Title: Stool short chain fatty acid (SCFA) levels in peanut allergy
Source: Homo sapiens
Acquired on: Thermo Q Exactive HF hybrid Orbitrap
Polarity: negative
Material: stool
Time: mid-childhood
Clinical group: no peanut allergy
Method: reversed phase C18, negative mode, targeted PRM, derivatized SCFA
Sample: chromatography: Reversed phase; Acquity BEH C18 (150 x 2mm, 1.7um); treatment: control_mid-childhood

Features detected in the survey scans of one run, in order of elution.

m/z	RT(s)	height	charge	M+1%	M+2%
357.1380	502	1.8e4	-	-	-
234.1580	502	4.9e3	-	-	-
194.9880	502	4.0e3	-	-	-
248.8909	503	4.7e3	-	-	-
235.8630	503	7.6e3	-	-	-
292.9092	503	7.3e3	-	-	-
235.9919	503	7.1e3	-	-	-
157.8713	503	6.5e3	-	-	-
180.9293	503	5.4e3	-	-	-
437.8489	503	5.2e3	-	-	-
183.9126	503	4.7e3	-	-	-
354.8964	503	3.8e3	-	-	-
249.0298	503	4.1e3	-	-	-
225.1672	503	4.0e3	-	-	-
462.8796	503	4.0e3	-	-	-
385.9763	503	8.4e3	-	-	-
174.0014	503	5.3e3	-	-	-
226.9274	504	8.4e3	-	-	-
315.1917	504	6.3e3	-	-	-
458.1438	504	4.3e3	-	-	-
390.8748	504	3.8e3	-	-	-
352.1748	505	5.2e3	-	-	-
157.8714	505	6.3e3	-	-	-
429.1848	505	5.0e3	-	-	-
345.8645	505	4.6e3	-	-	-
196.8848	505	4.4e3	-	-	-
154.9729	505	1.7e4	-	-	-
193.9262	505	5.5e3	-	-	-
257.1396	505	5.4e3	-	-	-
436.1533	505	5.1e3	-	-	-
352.8725	505	4.4e3	-	-	-
259.1553	506	5.6e3	-	-	-
340.0789	506	4.7e3	-	-	-
408.0664	506	8.1e3	-	-	-
411.2394	506	7.7e3	-	-	-
294.0735	506	5.6e3	-	-	-
229.1080	506	4.2e3	-	-	-
338.0999	506	1.0e4	-	-	-
234.9341	506	4.8e3	-	-	-
207.0660	506	4.1e3	-	-	-
157.0862	506	3.7e3	-	-	-
322.1603	506	2.2e4	1	16	-
498.2901	506	1.9e4	1	23	-
375.8443	506	4.2e3	-	-	-
161.8932	506	4.0e3	-	-	-
417.1169	507	1.8e4	1	25	-
227.1287	507	4.0e3	-	-	-
235.9902	507	8.5e3	-	-	-
174.9964	507	6.6e3	-	-	-
329.1432	507	4.8e3	-	-	-
248.8870	507	3.9e3	-	-	-
207.9840	507	3.9e3	-	-	-
247.9238	508	1.2e4	-	-	-
250.9647	508	9.0e3	-	-	-
249.0300	508	4.5e3	-	-	-
209.8334	508	4.3e3	-	-	-
237.9075	508	4.0e3	-	-	-
191.1072	508	5.7e3	-	-	-
411.1464	508	4.4e3	-	-	-
196.8848	509	4.5e3	-	-	-
345.1711	509	3.7e3	-	-	-
388.1710	509	8.6e3	-	-	-
347.1081	509	7.7e3	-	-	-
235.8633	509	7.4e3	-	-	-
257.8193	509	4.7e3	-	-	-
173.1177	509	4.2e3	-	-	-
222.9835	509	5.4e3	-	-	-
181.0155	509	5.0e3	-	-	-
306.0734	509	1.6e4	-	-	-
336.0761	509	9.7e3	-	-	-
363.0951	510	1.1e4	-	-	-
286.9124	510	6.1e3	-	-	-
368.0867	510	5.8e3	-	-	-
363.8762	510	3.9e3	-	-	-
295.8820	511	4.2e3	-	-	-
157.8716	511	7.0e3	-	-	-
190.9468	511	4.6e3	-	-	-
229.0505	511	3.9e3	-	-	-
322.8933	511	3.8e3	-	-	-
310.1604	511	4.5e3	-	-	-
267.8871	511	4.0e3	-	-	-
354.8960	511	3.8e3	-	-	-
282.9539	512	7.5e3	-	-	-
184.8949	512	4.7e3	-	-	-
255.1239	512	4.0e3	-	-	-
180.9294	512	5.7e3	-	-	-
235.9907	512	8.3e3	-	-	-
174.9967	512	6.1e3	-	-	-
181.0160	512	4.6e3	-	-	-
249.0306	512	4.4e3	-	-	-
230.9088	512	3.9e3	-	-	-
171.8314	512	4.3e3	-	-	-
198.9661	512	4.3e3	-	-	-
307.1414	512	4.2e3	-	-	-
294.1099	513	6.5e3	-	-	-
367.1115	513	4.1e3	-	-	-
367.9068	513	5.9e3	-	-	-
340.8864	513	4.3e3	-	-	-
361.8726	513	1.3e4	-	-	-
325.8624	513	8.6e3	-	-	-
331.1554	513	3.8e3	-	-	-
298.1207	514	1.9e4	-	-	-
205.8393	514	1.2e4	-	-	-
174.9974	514	5.4e3	-	-	-
315.1112	514	4.1e3	-	-	-
188.8871	514	5.0e3	-	-	-
170.8325	515	4.2e3	-	-	-
248.8911	515	5.2e3	-	-	-
446.1153	515	3.8e3	-	-	-
302.8993	515	9.7e3	-	-	-
274.1452	515	1.3e4	-	-	-
320.1505	516	4.8e3	-	-	-
297.1169	516	4.6e3	-	-	-
154.8976	516	4.0e3	-	-	-
286.9700	516	3.8e3	-	-	-
456.1280	516	5.8e3	-	-	-
427.1109	517	9.4e3	-	-	-
495.0986	517	4.8e3	-	-	-
247.0838	517	4.5e3	-	-	-
361.0770	517	4.0e3	-	-	-
229.1080	517	3.7e3	-	-	-
313.1652	517	4.1e3	-	-	-
176.9223	518	6.6e3	-	-	-
444.8915	518	4.5e3	-	-	-
342.9478	518	4.1e3	-	-	-
418.1260	518	4.0e3	-	-	-
157.8714	518	6.0e3	-	-	-
242.8746	518	5.0e3	-	-	-
264.9094	518	3.8e3	-	-	-
235.8632	519	7.3e3	-	-	-
289.8904	519	4.5e3	-	-	-
278.9216	519	3.8e3	-	-	-
456.1277	520	6.8e3	-	-	-
248.9000	520	4.9e3	-	-	-
343.8938	520	3.8e3	-	-	-
235.9907	520	8.8e3	-	-	-
223.2013	520	6.5e3	-	-	-
257.1032	520	1.0e4	-	-	-
485.0736	520	9.7e3	-	-	-
499.0838	520	9.5e3	-	-	-
230.7662	520	8.1e3	-	-	-
174.9965	520	6.9e3	-	-	-
485.0832	520	6.3e3	-	-	-
487.9922	520	5.4e3	-	-	-
228.9601	520	4.9e3	-	-	-
223.9181	520	4.2e3	-	-	-
300.9194	520	4.1e3	-	-	-
445.0651	521	1.5e4	1	25	35
232.7638	521	1.0e4	-	-	-
491.0706	521	8.5e3	-	-	-
433.8713	521	8.3e3	-	-	-
489.0001	521	7.0e3	-	-	-
472.0839	521	6.6e3	-	-	-
181.0157	521	5.0e3	-	-	-
487.0838	521	4.8e3	-	-	-
495.0337	521	4.7e3	-	-	-
489.0316	521	4.6e3	-	-	-
172.9364	521	3.9e3	-	-	-
373.0905	521	1.8e4	-	-	-
451.1057	521	1.6e4	-	-	-
196.9463	521	1.2e4	-	-	-
447.2218	521	6.1e3	-	-	-
159.8686	521	4.2e3	-	-	-
363.8761	521	3.8e3	-	-	-
234.7614	521	6.9e3	-	-	-
234.0520	521	5.5e3	-	-	-
329.1432	522	8.2e3	-	-	-
157.8715	522	7.0e3	-	-	-
294.9151	522	4.8e3	-	-	-
324.8590	522	4.1e3	-	-	-
221.9209	522	8.9e3	-	-	-
182.9210	522	8.8e3	-	-	-
219.9230	522	2.1e4	-	-	-
307.8562	522	6.2e3	-	-	-
181.9169	522	4.2e3	-	-	-
218.9701	522	4.2e3	-	-	-
296.9817	522	3.7e3	-	-	-
341.1430	523	1.3e4	-	-	-
279.0851	523	1.1e4	-	-	-
157.8716	523	8.1e3	-	-	-
241.1324	523	6.1e3	-	-	-
174.9965	523	6.0e3	-	-	-
438.8742	523	4.8e3	-	-	-
254.9058	523	4.6e3	-	-	-
181.0158	523	4.5e3	-	-	-
287.9129	523	4.2e3	-	-	-
298.9436	523	4.1e3	-	-	-
254.8922	523	3.8e3	-	-	-
209.9186	523	6.5e3	-	-	-
325.0967	523	4.1e3	-	-	-
327.8595	523	3.9e3	-	-	-
237.9075	523	3.8e3	-	-	-
272.1296	523	1.4e4	-	-	-
365.8894	523	5.7e3	-	-	-
417.1170	524	6.8e3	-	-	-
292.0580	524	6.4e3	-	-	-
388.8916	524	6.1e3	-	-	-
173.1177	524	5.0e3	-	-	-
489.8714	524	4.1e3	-	-	-
196.9465	524	1.3e4	-	-	-
